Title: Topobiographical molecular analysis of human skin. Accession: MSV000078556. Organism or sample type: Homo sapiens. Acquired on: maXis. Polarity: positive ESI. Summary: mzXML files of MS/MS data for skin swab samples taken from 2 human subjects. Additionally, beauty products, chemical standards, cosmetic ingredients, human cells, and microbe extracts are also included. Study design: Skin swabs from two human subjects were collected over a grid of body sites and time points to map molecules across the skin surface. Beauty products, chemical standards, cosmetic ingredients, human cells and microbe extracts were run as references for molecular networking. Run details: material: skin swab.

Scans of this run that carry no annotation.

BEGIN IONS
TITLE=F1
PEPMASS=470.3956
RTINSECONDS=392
111.113 102
124.084 111
133.086 160
232.128 102
261.119 123
362.719 180
371.746 127
373.221 156
373.311 115
384.228 143
451.365 369
453.832 258
459.279 172
459.398 111
461.837 999
462.339 389
462.840 156
464.315 188
464.813 197
468.295 237
468.392 135
468.802 135
END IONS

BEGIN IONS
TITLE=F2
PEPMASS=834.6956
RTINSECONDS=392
111.115 169
133.084 135
146.068 147
167.082 152
177.113 259
243.159 135
244.047 130
309.197 158
353.211 277
356.243 130
472.004 192
493.602 130
526.240 141
609.297 164
657.831 130
721.770 135
810.300 135
817.586 999
818.589 203
819.585 175
826.521 141
832.621 181
END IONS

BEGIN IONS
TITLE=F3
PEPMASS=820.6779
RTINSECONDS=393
117.094 232
127.110 214
129.069 196
133.084 348
177.110 196
183.208 223
221.137 268
232.137 232
257.238 366
265.166 294
283.999 214
284.150 277
291.123 214
301.276 223
355.232 205
478.906 223
487.481 214
763.669 223
782.843 196
803.577 999
817.585 285
818.573 500
END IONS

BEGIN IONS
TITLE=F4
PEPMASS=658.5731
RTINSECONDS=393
133.094 126
135.100 126
155.102 153
177.110 300
200.933 164
221.136 120
233.096 120
295.692 131
309.191 158
313.216 158
315.287 240
371.232 147
427.497 142
446.004 131
459.279 169
460.553 142
626.386 131
640.469 126
641.479 999
642.484 366
643.496 153
656.505 202
END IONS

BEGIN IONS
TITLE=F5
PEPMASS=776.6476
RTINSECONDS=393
117.089 546
127.144 222
131.072 222
133.085 277
138.091 240
143.089 259
177.111 213
183.206 222
221.136 425
265.164 379
305.157 213
390.335 213
441.257 314
587.471 222
591.361 324
625.285 240
642.339 231
653.931 240
759.547 999
760.550 583
773.565 592
774.567 685
END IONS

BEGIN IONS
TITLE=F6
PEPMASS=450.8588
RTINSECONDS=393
133.084 250
155.099 161
177.111 172
199.118 256
210.105 155
254.135 279
270.711 155
301.210 155
315.158 161
349.219 184
351.200 387
362.214 274
365.141 226
431.316 202
439.826 303
440.326 696
440.828 333
442.301 999
442.804 666
443.301 274
448.835 262
449.331 262
END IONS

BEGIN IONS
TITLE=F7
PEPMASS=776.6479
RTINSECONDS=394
133.085 999
141.110 418
160.993 400
180.100 400
223.956 418
257.246 799
265.160 654
328.728 436
337.110 563
377.213 581
485.293 600
500.567 454
594.583 436
608.583 454
675.988 418
707.499 527
730.536 545
759.545 981
760.559 890
762.551 490
772.906 490
773.573 908
END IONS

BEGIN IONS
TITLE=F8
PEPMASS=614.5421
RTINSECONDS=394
133.085 129
177.112 151
189.044 137
195.064 90
221.139 126
227.236 119
233.067 140
243.156 93
251.090 147
259.091 90
268.151 93
285.821 108
304.081 101
337.103 126
366.143 147
399.169 93
415.255 169
553.425 108
582.362 147
597.455 999
598.456 251
612.457 104
END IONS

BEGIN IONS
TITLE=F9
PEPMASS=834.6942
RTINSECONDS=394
113.132 233
155.080 252
177.115 215
212.049 252
221.137 402
237.138 243
307.262 224
309.189 336
309.214 215
326.016 215
335.970 252
341.963 299
370.095 261
389.029 215
466.053 215
507.262 224
535.282 215
686.226 233
817.588 999
818.582 243
818.631 299
832.594 215
END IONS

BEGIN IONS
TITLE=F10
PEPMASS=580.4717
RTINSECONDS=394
102.068 303
113.063 220
124.084 220
133.086 944
143.089 229
189.990 238
199.122 257
220.131 229
321.262 220
361.131 321
463.248 330
471.244 257
480.801 257
514.976 238
565.365 284
571.904 999
572.401 440
573.088 275
574.380 238
574.917 266
575.394 248
578.719 257
END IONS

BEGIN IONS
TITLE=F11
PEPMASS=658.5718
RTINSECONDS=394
121.064 189
133.086 480
145.017 189
229.241 181
233.072 283
262.923 197
265.166 181
272.274 236
277.097 212
285.014 220
321.255 205
362.242 212
371.233 181
451.313 197
460.296 244
483.320 252
561.397 441
562.401 386
636.798 181
641.480 999
642.485 307
655.452 181
END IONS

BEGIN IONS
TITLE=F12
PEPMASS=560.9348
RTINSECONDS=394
107.050 56
133.084 197
144.078 88
177.112 118
243.149 102
271.264 66
287.157 58
343.264 64
365.129 72
383.741 56
423.110 64
451.772 66
458.776 86
461.264 86
549.890 177
550.390 387
550.896 80
552.367 211
552.867 126
558.403 999
558.904 704
559.401 355
END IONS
